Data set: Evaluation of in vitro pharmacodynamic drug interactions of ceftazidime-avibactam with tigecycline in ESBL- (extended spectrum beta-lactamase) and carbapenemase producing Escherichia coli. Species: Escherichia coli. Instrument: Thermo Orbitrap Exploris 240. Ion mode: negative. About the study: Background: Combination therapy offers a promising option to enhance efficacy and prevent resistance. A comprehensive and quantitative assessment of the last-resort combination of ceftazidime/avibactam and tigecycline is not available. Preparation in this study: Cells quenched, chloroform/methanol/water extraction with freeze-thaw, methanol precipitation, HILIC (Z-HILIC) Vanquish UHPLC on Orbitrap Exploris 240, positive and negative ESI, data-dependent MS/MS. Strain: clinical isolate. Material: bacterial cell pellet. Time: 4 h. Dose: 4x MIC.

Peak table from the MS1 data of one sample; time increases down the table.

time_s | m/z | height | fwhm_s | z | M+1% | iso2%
88 | 292.132 | 1.1e5 | 7 | - | - | -
88 | 431.211 | 1.1e5 | 5 | - | - | -
88 | 242.116 | 1.0e5 | 4 | - | - | -
88 | 123.068 | 1.0e5 | 15 | - | - | -
88 | 235.074 | 1.0e5 | 6 | - | - | -
88 | 119.062 | 1.0e5 | 4 | - | - | -
88 | 280.095 | 9.6e4 | 7 | - | - | -
88 | 239.068 | 9.6e4 | 7 | - | - | -
88 | 139.051 | 8.7e4 | 16 | - | - | -
88 | 215.069 | 8.7e4 | 7 | - | - | -
88 | 230.069 | 7.7e4 | 3 | - | - | -
89 | 191.108 | 2.9e5 | 3 | - | - | -
89 | 687.980 | 2.1e5 | 7 | - | - | -
89 | 121.041 | 1.9e5 | 6 | - | - | -
89 | 173.058 | 9.7e4 | 11 | - | - | -
89 | 295.138 | 8.8e4 | 9 | - | - | -
89 | 499.237 | 8.7e4 | 4 | - | - | -
89 | 115.030 | 7.4e4 | 12 | - | - | -
89 | 309.171 | 1.3e6 | 7 | 1 | 18 | -
89 | 257.212 | 1.0e5 | 5 | - | - | -
89 | 341.270 | 8.5e4 | 8 | - | - | -
89 | 113.024 | 7.4e4 | 5 | - | - | -
90 | 90.010 | 1.4e6 | 7 | - | - | -
90 | 93.010 | 3.0e5 | 7 | - | - | -
90 | 215.165 | 2.8e5 | 9 | - | - | -
90 | 199.134 | 2.3e5 | 6 | - | - | -
90 | 205.160 | 2.0e5 | 24 | - | - | -
90 | 673.965 | 1.1e5 | 19 | - | - | -
90 | 239.060 | 9.1e4 | 8 | - | - | -
91 | 243.197 | 3.7e5 | 5 | - | - | -
91 | 313.239 | 1.3e5 | 10 | - | - | -
91 | 267.197 | 1.3e5 | 4 | - | - | -
91 | 686.972 | 1.2e5 | 11 | - | - | -
91 | 701.995 | 1.1e5 | 6 | - | - | -
91 | 713.495 | 7.7e4 | 4 | - | - | -
91 | 61.018 | 2.0e6 | 3 | - | - | -
91 | 101.061 | 1.8e6 | 7 | 1 | 8 | -
91 | 265.148 | 8.5e5 | 22 | - | - | -
91 | 270.208 | 3.5e5 | 3 | - | - | -
91 | 195.139 | 2.0e5 | 3 | - | - | -
